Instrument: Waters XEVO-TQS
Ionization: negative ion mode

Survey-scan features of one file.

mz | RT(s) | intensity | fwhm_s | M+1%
318.822 | 353 | 8.4e7 | 8 | -
318.758 | 353 | 8.3e7 | 8 | -
318.885 | 353 | 8.2e7 | 8 | -
318.693 | 353 | 8.1e7 | 8 | -
318.630 | 353 | 7.9e7 | 8 | -
318.502 | 353 | 7.7e7 | 8 | -
318.950 | 353 | 7.5e7 | 8 | -
318.438 | 353 | 7.4e7 | 8 | -
318.565 | 353 | 7.1e7 | 8 | -
319.014 | 353 | 6.7e7 | 8 | -
318.373 | 353 | 6.7e7 | 8 | -
319.078 | 353 | 6.5e7 | 8 | -
319.142 | 353 | 5.3e7 | 8 | -
318.310 | 353 | 4.9e7 | 8 | -
546.616 | 353 | 4.8e7 | 8 | -
546.488 | 353 | 4.5e7 | 8 | -
546.552 | 353 | 4.1e7 | 8 | -
396.908 | 353 | 3.4e7 | 86 | -
318.245 | 353 | 3.1e7 | 8 | -
319.206 | 353 | 3.0e7 | 10 | -
396.588 | 355 | 3.4e7 | 90 | -
396.972 | 355 | 2.9e7 | 90 | -
397.036 | 355 | 2.6e7 | 90 | -
311.141 | 361 | 1.3e8 | 14 | -
310.821 | 361 | 1.3e8 | 16 | -
310.885 | 361 | 1.3e8 | 16 | -
310.949 | 361 | 1.3e8 | 16 | -
311.013 | 361 | 1.3e8 | 16 | -
310.757 | 361 | 1.3e8 | 16 | -
311.077 | 361 | 1.3e8 | 16 | -
296.676 | 361 | 1.3e8 | 10 | -
296.612 | 361 | 1.3e8 | 10 | -
296.548 | 361 | 1.3e8 | 10 | -
310.693 | 361 | 1.3e8 | 16 | -
310.629 | 361 | 1.3e8 | 16 | -
297.252 | 361 | 1.3e8 | 10 | -
297.188 | 361 | 1.3e8 | 10 | -
297.124 | 361 | 1.3e8 | 10 | -
296.740 | 361 | 1.3e8 | 10 | -
296.996 | 361 | 1.3e8 | 10 | -
296.932 | 361 | 1.3e8 | 10 | -
297.060 | 361 | 1.3e8 | 10 | -
296.804 | 361 | 1.3e8 | 10 | -
296.868 | 361 | 1.3e8 | 10 | -
296.484 | 361 | 1.3e8 | 10 | -
297.316 | 361 | 1.2e8 | 8 | -
297.380 | 361 | 8.3e7 | 8 | -
296.420 | 361 | 8.1e7 | 10 | -
297.444 | 361 | 5.2e7 | 10 | -
297.508 | 361 | 5.1e7 | 8 | -
297.956 | 361 | 5.0e7 | 8 | -
297.892 | 361 | 4.5e7 | 8 | -
298.020 | 361 | 4.4e7 | 8 | -
297.764 | 361 | 4.1e7 | 8 | -
298.084 | 361 | 4.1e7 | 8 | -
297.636 | 361 | 4.0e7 | 8 | -
297.572 | 361 | 3.9e7 | 6 | -
298.148 | 361 | 3.9e7 | 6 | -
297.700 | 361 | 3.7e7 | 8 | -
297.828 | 361 | 3.7e7 | 8 | -
298.212 | 361 | 3.6e7 | 8 | -
232.479 | 361 | 2.7e7 | 16 | -
232.543 | 361 | 2.6e7 | 18 | -
232.735 | 361 | 2.6e7 | 73 | -
232.415 | 361 | 2.6e7 | 18 | -
324.774 | 363 | 1.3e8 | 18 | -
324.710 | 363 | 1.3e8 | 16 | -
324.646 | 363 | 1.3e8 | 16 | -
311.397 | 363 | 1.3e8 | 10 | -
311.333 | 363 | 1.3e8 | 12 | -
311.269 | 363 | 1.3e8 | 12 | -
311.205 | 363 | 1.3e8 | 12 | -
324.838 | 363 | 1.3e8 | 18 | -
324.902 | 363 | 1.3e8 | 16 | -
324.966 | 363 | 1.3e8 | 16 | -
325.030 | 363 | 1.3e8 | 16 | -
325.094 | 363 | 1.3e8 | 16 | -
325.158 | 363 | 1.3e8 | 16 | -
310.565 | 363 | 1.3e8 | 14 | -
310.501 | 363 | 1.3e8 | 12 | -
310.437 | 363 | 1.3e8 | 12 | -
311.461 | 363 | 1.3e8 | 8 | -
312.037 | 363 | 1.2e8 | 8 | -
311.525 | 363 | 1.2e8 | 8 | -
312.101 | 363 | 1.2e8 | 8 | -
311.973 | 363 | 1.1e8 | 8 | -
311.845 | 363 | 1.1e8 | 8 | -
312.165 | 363 | 1.1e8 | 8 | -
311.781 | 363 | 1.1e8 | 8 | -
311.717 | 363 | 1.0e8 | 8 | -
312.229 | 363 | 1.0e8 | 8 | -
311.589 | 363 | 1.0e8 | 8 | -
311.909 | 363 | 1.0e8 | 8 | -
311.653 | 363 | 9.8e7 | 8 | -
312.293 | 363 | 8.5e7 | 8 | -
312.357 | 363 | 6.7e7 | 8 | -
310.373 | 363 | 6.0e7 | 10 | -
312.997 | 363 | 5.3e7 | 10 | -
312.421 | 363 | 5.3e7 | 8 | -
312.805 | 363 | 5.1e7 | 10 | -
312.677 | 363 | 5.0e7 | 10 | -
312.485 | 363 | 5.0e7 | 10 | -
312.869 | 363 | 4.9e7 | 10 | -
312.741 | 363 | 4.8e7 | 10 | -
312.933 | 363 | 4.7e7 | 10 | -
313.061 | 363 | 4.5e7 | 10 | -
312.613 | 363 | 4.5e7 | 10 | -
312.549 | 363 | 3.9e7 | 10 | -
313.189 | 363 | 3.7e7 | 8 | -
313.125 | 363 | 3.6e7 | 10 | -
313.253 | 363 | 3.0e7 | 8 | -
196.764 | 363 | 2.7e7 | 6 | -
313.317 | 363 | 2.6e7 | 8 | -
232.351 | 363 | 2.5e7 | 18 | -
324.582 | 365 | 1.3e8 | 14 | -
324.518 | 365 | 1.3e8 | 14 | -
324.454 | 365 | 1.3e8 | 14 | -
368.554 | 365 | 1.3e8 | 8 | -
368.617 | 365 | 1.3e8 | 8 | -
368.810 | 365 | 1.3e8 | 8 | -
325.414 | 365 | 1.3e8 | 12 | -
325.222 | 365 | 1.3e8 | 14 | -
325.286 | 365 | 1.3e8 | 14 | -
325.350 | 365 | 1.3e8 | 14 | -
368.682 | 365 | 1.3e8 | 8 | -
368.938 | 365 | 1.3e8 | 6 | -
368.746 | 365 | 1.3e8 | 8 | -
368.874 | 365 | 1.3e8 | 8 | -
325.478 | 365 | 1.3e8 | 10 | -
369.002 | 365 | 1.3e8 | 6 | -
368.490 | 365 | 1.3e8 | 8 | -
325.542 | 365 | 1.3e8 | 10 | -
368.425 | 365 | 1.3e8 | 6 | -
326.118 | 365 | 1.3e8 | 10 | -
325.734 | 365 | 1.3e8 | 10 | -
325.990 | 365 | 1.2e8 | 10 | -
369.066 | 365 | 1.2e8 | 8 | -
325.926 | 365 | 1.2e8 | 10 | -
326.054 | 365 | 1.2e8 | 10 | -
368.362 | 365 | 1.2e8 | 6 | -
326.182 | 365 | 1.2e8 | 10 | -
325.862 | 365 | 1.1e8 | 10 | -
325.798 | 365 | 1.1e8 | 10 | -
325.670 | 365 | 1.1e8 | 10 | -
325.606 | 365 | 1.1e8 | 10 | -
368.297 | 365 | 1.0e8 | 6 | -
369.130 | 365 | 1.0e8 | 6 | -
326.246 | 365 | 1.0e8 | 10 | -
326.310 | 365 | 9.2e7 | 10 | -
324.390 | 365 | 9.1e7 | 12 | -
368.233 | 365 | 6.9e7 | 6 | -
326.374 | 365 | 6.8e7 | 10 | -
369.194 | 365 | 6.4e7 | 8 | -
326.438 | 365 | 5.3e7 | 10 | -
326.886 | 365 | 4.7e7 | 10 | -
326.822 | 365 | 4.7e7 | 10 | -
326.502 | 365 | 4.6e7 | 10 | -
327.014 | 365 | 4.6e7 | 10 | -
326.694 | 365 | 4.4e7 | 10 | -
327.078 | 365 | 4.3e7 | 10 | -
326.630 | 365 | 4.2e7 | 10 | -
326.566 | 365 | 4.2e7 | 10 | -
327.206 | 365 | 4.2e7 | 10 | -
327.142 | 365 | 4.1e7 | 10 | -
326.950 | 365 | 4.1e7 | 12 | -
326.758 | 365 | 4.1e7 | 10 | -
327.270 | 365 | 3.7e7 | 10 | -
327.334 | 365 | 2.9e7 | 10 | -
338.983 | 367 | 1.3e8 | 14 | -
339.047 | 367 | 1.3e8 | 14 | -
339.111 | 367 | 1.3e8 | 14 | -
340.007 | 367 | 4.8e7 | 14 | -
339.943 | 367 | 4.6e7 | 14 | -
340.199 | 367 | 4.0e7 | 14 | -
340.263 | 367 | 3.2e7 | 14 | -
338.407 | 367 | 3.2e7 | 14 | -
338.663 | 369 | 1.3e8 | 14 | -
338.727 | 369 | 1.3e8 | 14 | -
338.791 | 369 | 1.3e8 | 14 | -
338.855 | 369 | 1.3e8 | 14 | -
338.919 | 369 | 1.3e8 | 14 | -
339.175 | 369 | 1.3e8 | 14 | -
339.239 | 369 | 1.3e8 | 14 | -
338.599 | 369 | 1.3e8 | 14 | -
339.303 | 369 | 1.3e8 | 14 | -
338.535 | 369 | 1.2e8 | 12 | -
339.367 | 369 | 1.0e8 | 14 | -
338.471 | 369 | 8.6e7 | 14 | -
339.431 | 369 | 6.4e7 | 14 | -
339.495 | 369 | 5.5e7 | 14 | -
340.071 | 369 | 5.2e7 | 12 | -
340.135 | 369 | 5.1e7 | 10 | -
339.559 | 369 | 4.8e7 | 14 | -
339.879 | 369 | 4.4e7 | 14 | -
339.751 | 369 | 4.4e7 | 14 | -
339.687 | 369 | 4.2e7 | 14 | -
339.623 | 369 | 4.0e7 | 14 | -
339.815 | 369 | 4.0e7 | 14 | -
340.391 | 369 | 2.7e7 | 14 | -
340.327 | 369 | 2.5e7 | 14 | -
418.669 | 379 | 4.8e7 | 8 | -
255.136 | 385 | 5.2e7 | 29 | -
584.763 | 387 | 4.2e7 | 12 | -
254.816 | 389 | 5.1e7 | 24 | -
584.891 | 389 | 4.9e7 | 12 | -
585.211 | 389 | 4.7e7 | 10 | -
585.019 | 389 | 4.7e7 | 14 | -
254.752 | 389 | 4.6e7 | 27 | -
584.955 | 389 | 4.6e7 | 14 | -
584.827 | 389 | 4.6e7 | 12 | -
585.147 | 389 | 4.5e7 | 12 | -
585.083 | 389 | 4.4e7 | 16 | -
585.275 | 389 | 4.3e7 | 12 | -
584.635 | 389 | 3.7e7 | 12 | -
584.699 | 389 | 3.6e7 | 12 | -
585.339 | 389 | 3.3e7 | 12 | -
584.571 | 389 | 2.6e7 | 14 | -
296.932 | 392 | 6.1e7 | 10 | -
296.996 | 392 | 5.9e7 | 10 | -
296.868 | 392 | 5.8e7 | 10 | -
296.804 | 392 | 5.8e7 | 10 | -
254.880 | 392 | 5.7e7 | 27 | -
296.740 | 392 | 5.6e7 | 10 | -
297.060 | 392 | 5.4e7 | 10 | -
297.124 | 392 | 5.4e7 | 10 | -
255.008 | 392 | 5.3e7 | 27 | -
296.676 | 392 | 5.1e7 | 10 | -
296.612 | 392 | 4.7e7 | 10 | -
297.188 | 392 | 4.4e7 | 10 | -
296.548 | 392 | 4.1e7 | 10 | -
265.057 | 392 | 3.6e7 | 10 | -
297.252 | 392 | 3.5e7 | 10 | -
296.484 | 392 | 3.2e7 | 10 | -
297.316 | 392 | 2.9e7 | 10 | -
255.328 | 394 | 5.5e7 | 24 | -
255.264 | 394 | 5.0e7 | 29 | -
255.200 | 394 | 4.7e7 | 29 | -
254.688 | 394 | 4.7e7 | 29 | -
255.072 | 396 | 5.1e7 | 27 | -
255.392 | 396 | 3.7e7 | 29 | -
254.624 | 396 | 3.4e7 | 27 | -
255.456 | 396 | 2.6e7 | 29 | -
254.944 | 398 | 6.0e7 | 24 | -
254.560 | 398 | 2.8e7 | 27 | -
310.821 | 404 | 1.3e8 | 10 | -
310.885 | 404 | 1.3e8 | 10 | -
310.949 | 404 | 1.3e8 | 10 | -
311.013 | 404 | 1.3e8 | 10 | -
311.077 | 404 | 1.3e8 | 10 | -
311.141 | 404 | 1.3e8 | 10 | -
310.693 | 404 | 1.3e8 | 10 | -
310.629 | 404 | 1.3e8 | 10 | -
310.757 | 404 | 1.3e8 | 10 | -
311.205 | 404 | 1.3e8 | 10 | -
310.565 | 404 | 1.3e8 | 10 | -
311.269 | 404 | 1.2e8 | 10 | -
310.501 | 404 | 1.2e8 | 10 | -
311.333 | 404 | 9.1e7 | 10 | -
310.437 | 404 | 8.2e7 | 10 | -
311.397 | 404 | 6.2e7 | 10 | -
311.461 | 404 | 4.3e7 | 10 | -
311.973 | 404 | 4.2e7 | 12 | -
311.589 | 404 | 4.1e7 | 8 | -
311.525 | 404 | 4.0e7 | 12 | -
311.845 | 404 | 3.9e7 | 8 | -
312.229 | 404 | 3.8e7 | 10 | -
311.717 | 404 | 3.8e7 | 12 | -
311.909 | 404 | 3.8e7 | 8 | -
310.373 | 404 | 3.6e7 | 12 | -
311.781 | 404 | 3.6e7 | 12 | -
312.165 | 404 | 3.5e7 | 10 | -
311.653 | 404 | 3.5e7 | 10 | -
312.101 | 404 | 3.3e7 | 10 | -
312.037 | 404 | 3.2e7 | 10 | -
312.293 | 404 | 2.7e7 | 14 | -
325.478 | 414 | 8.4e7 | 10 | -
325.542 | 414 | 6.2e7 | 10 | -
325.862 | 414 | 5.5e7 | 10 | -
325.670 | 414 | 5.4e7 | 12 | -
326.182 | 414 | 5.1e7 | 10 | -
326.310 | 414 | 3.5e7 | 12 | -
326.374 | 414 | 2.7e7 | 12 | -
327.078 | 414 | 2.7e7 | 12 | -
324.774 | 416 | 1.3e8 | 12 | -
324.710 | 416 | 1.3e8 | 12 | -
324.646 | 416 | 1.3e8 | 12 | -
324.582 | 416 | 1.3e8 | 12 | -
324.518 | 416 | 1.3e8 | 12 | -
324.838 | 416 | 1.3e8 | 12 | -
324.902 | 416 | 1.3e8 | 12 | -
324.966 | 416 | 1.3e8 | 12 | -
325.030 | 416 | 1.3e8 | 12 | -
325.094 | 416 | 1.3e8 | 12 | -
325.158 | 416 | 1.3e8 | 12 | -
325.222 | 416 | 1.3e8 | 12 | -
325.286 | 416 | 1.3e8 | 12 | -
325.350 | 416 | 1.3e8 | 10 | -
324.454 | 416 | 1.2e8 | 8 | -
325.414 | 416 | 1.0e8 | 12 | -
325.990 | 416 | 5.6e7 | 10 | -
325.606 | 416 | 5.4e7 | 10 | -
325.926 | 416 | 5.3e7 | 12 | -
325.734 | 416 | 5.3e7 | 12 | -
325.798 | 416 | 5.0e7 | 10 | -
326.054 | 416 | 4.8e7 | 10 | -
324.390 | 416 | 4.7e7 | 12 | -
326.118 | 416 | 4.6e7 | 10 | -
326.246 | 416 | 4.1e7 | 12 | -
338.919 | 426 | 1.3e8 | 10 | -
338.983 | 426 | 1.3e8 | 10 | -
339.047 | 426 | 1.3e8 | 10 | -
339.175 | 426 | 1.3e8 | 10 | -
339.111 | 426 | 1.3e8 | 10 | -
338.727 | 426 | 1.3e8 | 10 | -
338.663 | 426 | 1.3e8 | 10 | -
338.791 | 426 | 1.3e8 | 12 | -
339.239 | 426 | 1.3e8 | 10 | -
339.303 | 426 | 1.3e8 | 10 | -
338.599 | 426 | 1.2e8 | 10 | -
338.535 | 426 | 1.1e8 | 10 | -
339.367 | 426 | 8.4e7 | 10 | -
338.471 | 426 | 8.2e7 | 10 | -
339.431 | 426 | 6.2e7 | 10 | -
339.495 | 426 | 4.2e7 | 10 | -
340.007 | 426 | 4.0e7 | 10 | -
339.943 | 426 | 3.6e7 | 10 | -
339.623 | 426 | 3.5e7 | 10 | -
340.071 | 426 | 3.4e7 | 10 | -
339.751 | 426 | 3.3e7 | 10 | -
340.135 | 426 | 3.3e7 | 10 | -
339.879 | 426 | 3.3e7 | 10 | -
339.687 | 426 | 3.2e7 | 10 | -
340.199 | 426 | 3.2e7 | 10 | -
339.815 | 426 | 3.1e7 | 10 | -
338.855 | 428 | 1.3e8 | 10 | -
339.559 | 428 | 3.2e7 | 10 | -
168.729 | 438 | 1.3e8 | 208 | -
168.794 | 438 | 1.3e8 | 208 | -
168.922 | 438 | 1.3e8 | 208 | -
168.665 | 440 | 1.3e8 | 208 | -
168.858 | 443 | 1.3e8 | 208 | -
712.581 | 445 | 3.4e7 | 14 | -
712.645 | 445 | 3.4e7 | 16 | -
712.453 | 445 | 3.4e7 | 14 | -
712.389 | 445 | 3.1e7 | 14 | -
712.837 | 445 | 3.0e7 | 12 | -
712.517 | 445 | 3.0e7 | 14 | -
712.709 | 445 | 2.9e7 | 14 | -
712.325 | 445 | 2.9e7 | 12 | -
712.901 | 445 | 2.6e7 | 12 | -
168.729 | 447 | 1.3e8 | 208 | -
168.986 | 447 | 1.3e8 | 184 | -
584.827 | 449 | 1.3e8 | 6 | -
169.050 | 449 | 1.3e8 | 184 | -
168.473 | 449 | 1.3e8 | 173 | -
168.602 | 455 | 1.3e8 | 184 | -
168.537 | 455 | 1.3e8 | 175 | -
168.986 | 457 | 1.3e8 | 184 | -
169.050 | 457 | 1.3e8 | 184 | -
169.114 | 465 | 1.3e8 | 157 | -
168.409 | 465 | 1.3e8 | 157 | -
255.008 | 467 | 7.4e7 | 10 | -
255.136 | 467 | 7.2e7 | 20 | -
254.816 | 467 | 6.1e7 | 10 | -
254.880 | 467 | 5.7e7 | 20 | -
254.752 | 467 | 5.3e7 | 20 | -
254.688 | 467 | 5.1e7 | 20 | -
254.624 | 467 | 4.0e7 | 20 | -
254.560 | 467 | 3.0e7 | 20 | -
255.200 | 469 | 7.4e7 | 20 | -
255.072 | 469 | 7.1e7 | 10 | -
254.944 | 469 | 7.0e7 | 10 | -
255.264 | 469 | 6.4e7 | 24 | -
255.328 | 469 | 5.7e7 | 20 | -
584.571 | 471 | 5.6e7 | 84 | -
253.216 | 471 | 2.7e7 | 12 | -
253.024 | 471 | 2.5e7 | 8 | -
168.409 | 473 | 1.3e8 | 157 | -
584.635 | 473 | 7.2e7 | 80 | -
586.235 | 473 | 3.1e7 | 82 | -
586.363 | 473 | 2.8e7 | 77 | -
585.019 | 475 | 9.8e7 | 80 | -
584.763 | 475 | 8.6e7 | 82 | -
585.723 | 475 | 4.0e7 | 77 | -
585.595 | 477 | 4.1e7 | 80 | -
585.979 | 477 | 4.0e7 | 77 | -
584.955 | 479 | 9.4e7 | 86 | -
584.699 | 479 | 8.2e7 | 80 | -
585.339 | 479 | 7.0e7 | 80 | -
585.915 | 479 | 3.5e7 | 84 | -
378.090 | 479 | 2.7e7 | 33 | -
378.154 | 479 | 2.7e7 | 35 | -
585.403 | 481 | 5.6e7 | 82 | -
586.171 | 481 | 3.4e7 | 77 | -
585.147 | 483 | 8.9e7 | 84 | -
584.507 | 483 | 4.1e7 | 77 | -
585.659 | 483 | 4.0e7 | 77 | -
712.773 | 483 | 2.6e7 | 10 | -
376.810 | 485 | 1.0e8 | 35 | -
376.938 | 485 | 9.8e7 | 39 | -
